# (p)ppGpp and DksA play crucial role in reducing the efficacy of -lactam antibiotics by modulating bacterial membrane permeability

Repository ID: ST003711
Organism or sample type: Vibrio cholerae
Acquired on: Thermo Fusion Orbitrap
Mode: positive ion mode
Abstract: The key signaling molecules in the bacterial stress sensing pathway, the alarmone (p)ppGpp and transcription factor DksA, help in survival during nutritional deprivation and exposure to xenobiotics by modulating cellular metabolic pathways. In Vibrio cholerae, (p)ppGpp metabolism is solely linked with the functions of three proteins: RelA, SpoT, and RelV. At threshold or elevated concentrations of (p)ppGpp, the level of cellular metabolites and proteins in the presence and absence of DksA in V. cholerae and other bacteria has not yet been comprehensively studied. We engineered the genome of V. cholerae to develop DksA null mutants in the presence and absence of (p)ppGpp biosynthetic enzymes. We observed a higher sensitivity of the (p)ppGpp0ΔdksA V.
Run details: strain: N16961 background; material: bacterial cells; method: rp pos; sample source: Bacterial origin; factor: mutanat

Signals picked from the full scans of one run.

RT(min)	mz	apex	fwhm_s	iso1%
0.96	233.9458	2.0e4	9	-
0.96	204.9924	1.6e4	11	-
0.96	322.9698	1.5e4	7	-
0.96	203.0036	1.3e4	9	-
0.96	167.0914	1.1e4	12	-
0.96	441.0189	1.0e4	7	-
0.96	176.9975	7.8e3	7	-
0.96	384.9674	5.9e3	27	-
0.96	589.0443	5.7e3	12	-
0.96	199.1329	5.6e3	27	-
0.96	118.0500	5.0e3	23	-
0.99	322.9928	4.9e4	53	11
0.99	293.0084	3.1e4	9	-
0.99	321.9618	1.9e4	9	-
0.99	234.9536	1.8e4	9	-
0.99	130.9652	1.4e4	19	-
0.99	291.0198	1.1e4	7	-
0.99	404.9742	8.2e3	7	-
1.02	347.0252	3.5e4	9	-
1.02	139.0536	5.6e3	7	-
1.02	243.2320	4.7e3	7	-
1.05	162.9737	4.3e4	9	-
1.05	240.9876	4.0e4	9	-
1.05	80.0207	2.5e4	9	-
1.05	178.9460	2.3e4	9	-
1.05	159.0310	2.2e4	7	-
1.05	180.9843	1.7e4	9	-
1.05	194.9902	1.6e4	11	-
1.05	256.9599	1.5e4	7	-
1.05	225.0101	1.3e4	7	-
1.05	165.0067	1.2e4	9	-
1.05	119.0855	1.2e4	27	-
1.05	299.0851	8.6e3	19	-
1.05	79.0282	7.0e3	7	-
1.05	317.2122	6.7e3	9	-
1.05	155.0703	5.6e3	19	-
1.05	208.1777	4.5e3	16	-
1.08	233.1570	1.7e4	11	-
1.08	269.1108	1.4e4	9	-
1.08	209.9644	9.2e3	7	-
1.08	223.9437	8.9e3	9	-
1.08	192.1053	7.8e3	9	-
1.08	249.1330	6.6e3	9	-
1.08	116.9772	6.5e3	7	-
1.08	689.1216	5.3e3	18	-
1.08	235.1539	5.2e3	9	-
1.11	484.1167	4.8e4	9	19
1.11	256.1601	5.0e3	25	-
1.11	115.0503	4.4e3	18	-
1.14	242.5620	4.0e4	9	-
1.14	153.0537	3.1e4	9	-
1.14	499.1198	2.4e4	7	-
1.14	341.0620	1.7e4	5	-
1.14	287.1112	1.5e4	7	-
1.14	308.0643	1.1e4	9	-
1.14	260.1969	9.4e3	7	-
1.14	227.1642	5.3e3	44	-
1.17	148.0969	5.0e4	9	-
1.17	130.0863	2.2e4	27	-
1.17	245.0768	1.9e4	11	-
1.17	266.0871	1.5e4	14	-
1.17	130.9652	1.4e4	14	-
1.17	259.0925	1.3e4	11	-
1.17	349.0675	1.2e4	20	-
1.17	189.0869	1.2e4	11	-
1.17	695.1333	1.0e4	12	-
1.17	292.1139	7.1e3	12	-
1.17	175.0357	6.9e3	9	-
1.17	159.1128	4.9e3	30	-
1.17	187.1693	4.6e3	20	-
1.17	117.0547	4.5e3	18	-
1.17	197.1164	4.0e3	14	-
1.17	138.0550	3.2e3	16	-
1.19	217.0819	3.9e4	14	-
1.19	196.9870	3.1e4	9	-
1.19	205.0707	3.0e4	9	-
1.19	441.1109	2.6e4	5	-
1.19	212.9593	2.3e4	9	-
1.19	214.9975	2.1e4	9	-
1.19	211.0689	1.6e4	11	-
1.19	192.1594	1.6e4	12	-
1.19	199.0200	1.5e4	7	-
1.19	243.9777	1.3e4	7	-
1.19	285.0411	1.3e4	7	-
1.19	266.0748	1.1e4	11	-
1.19	323.9789	6.9e3	7	-
1.19	219.1339	6.7e3	9	-
1.19	288.0691	5.5e3	12	-
1.19	300.0612	4.2e3	11	-
1.22	240.1078	2.8e4	9	-
1.22	267.0587	1.8e4	11	-
1.22	467.1373	1.7e4	7	-
1.22	271.0901	1.3e4	7	-
1.22	386.0472	1.3e4	7	-
1.22	135.0166	1.1e4	7	-
1.22	239.0638	8.2e3	12	-
1.22	229.0036	7.7e3	7	-
1.22	143.9968	6.7e3	12	-
1.22	70.0653	6.4e3	32	-
1.22	299.1263	4.8e3	11	-
1.22	143.0816	4.6e3	27	-
1.22	100.0394	4.2e3	7	-
1.25	261.0371	3.5e4	11	-
1.25	141.9587	2.7e4	200	-
1.25	320.3160	2.3e4	27	23
1.25	306.3003	1.7e4	19	-
1.25	172.9770	1.6e4	19	-
1.25	125.9863	1.6e4	18	-
1.25	159.9692	9.7e3	18	-
1.25	504.0616	7.7e3	7	-
1.25	158.0029	6.9e3	14	-
1.25	184.9855	6.1e3	14	-
1.25	278.2326	4.3e3	16	-
1.25	112.0839	3.9e3	12	-
1.28	198.0373	3.7e4	11	-
1.28	370.0523	3.1e4	21	-
1.28	332.2796	6.0e3	25	-
1.28	253.1800	4.5e3	16	-
1.31	330.0731	2.7e4	12	-
1.31	286.0897	1.7e4	12	-
1.31	128.1070	4.1e3	12	-
1.34	176.0554	4.2e4	12	-
1.34	125.0366	2.4e4	11	-
1.34	124.0566	1.8e4	7	-
1.34	398.2902	1.5e4	7	-
1.34	124.0523	1.3e4	5	-
1.34	124.0262	1.3e4	7	-
1.34	158.0448	1.0e4	19	-
1.34	96.0445	1.0e4	11	-
1.34	382.1723	6.6e3	14	-
1.34	88.0394	4.4e3	19	-
1.37	172.0403	1.5e4	9	-
1.37	236.0764	5.4e3	12	-
1.37	246.0972	5.2e3	9	-
1.37	116.0166	4.9e3	11	-
1.37	282.2792	4.6e3	27	-
1.37	113.9638	4.4e3	11	-
1.37	302.1721	3.7e3	23	-
1.40	123.0554	4.2e4	9	-
1.40	104.0530	3.8e4	11	-
1.40	168.0655	2.4e4	14	-
1.40	148.0427	1.4e4	11	-
1.40	702.0920	9.1e3	18	-
1.40	124.0551	8.6e3	9	-
1.40	136.1050	4.3e3	16	-
1.40	392.2877	4.2e3	12	-
1.40	158.0812	3.5e3	7	-
1.43	148.9758	3.6e4	41	-
1.43	680.1100	2.8e4	18	30
1.43	251.0696	2.3e4	14	-
1.43	276.1079	7.3e3	18	-
1.43	376.2596	5.0e3	14	-
1.46	130.9652	1.9e4	12	-
1.46	171.0264	6.5e3	7	-
1.46	237.1840	5.8e3	11	-
1.46	226.1590	3.3e3	14	-
1.49	225.1835	6.1e3	64	-
1.49	193.1220	6.0e3	23	-
1.49	464.1308	5.2e3	16	-
1.49	174.1277	4.9e3	80	-
1.49	469.0992	4.4e3	21	-
1.52	220.0816	1.8e4	16	-
1.52	183.1015	9.6e3	74	-
1.52	86.1047	6.3e3	161	-
1.52	184.0581	4.7e3	23	-
1.52	141.0547	4.3e3	25	-
1.52	106.0042	3.2e3	19	-
1.55	240.1078	2.2e4	9	-
1.55	261.0372	1.5e4	9	-
1.55	141.0910	1.3e4	19	-
1.55	256.2352	1.2e4	104	-
1.55	218.2196	6.9e3	158	-
1.55	213.1486	6.2e3	64	-
1.55	160.0969	5.3e3	14	-
1.55	652.0531	5.2e3	27	-
1.55	240.1651	5.0e3	14	-
1.55	205.1223	4.9e3	28	-
1.55	107.0009	4.6e3	41	-
1.55	158.1257	4.4e3	9	-
1.55	124.1203	3.8e3	9	-
1.58	215.0162	4.8e4	11	-
1.58	205.0707	3.4e4	11	-
1.58	210.0608	1.8e4	12	-
1.58	187.0601	1.7e4	11	-
1.58	129.0183	1.2e4	14	-
1.58	211.2057	8.8e3	138	-
1.58	307.0337	7.7e3	11	-
1.58	193.0287	6.7e3	60	-
1.58	178.9637	6.1e3	32	-
1.58	131.1067	5.6e3	12	-
1.58	241.2526	4.7e3	21	-
1.58	291.9513	4.7e3	11	-
1.58	139.0390	4.3e3	16	-
1.58	141.0659	4.2e3	9	-
1.58	362.1387	4.0e3	19	-
1.58	211.1329	3.9e3	11	-
1.58	207.1591	3.3e3	14	-
1.61	381.1018	2.9e4	7	-
1.61	130.9652	2.0e4	14	-
1.61	374.1031	8.6e3	46	-
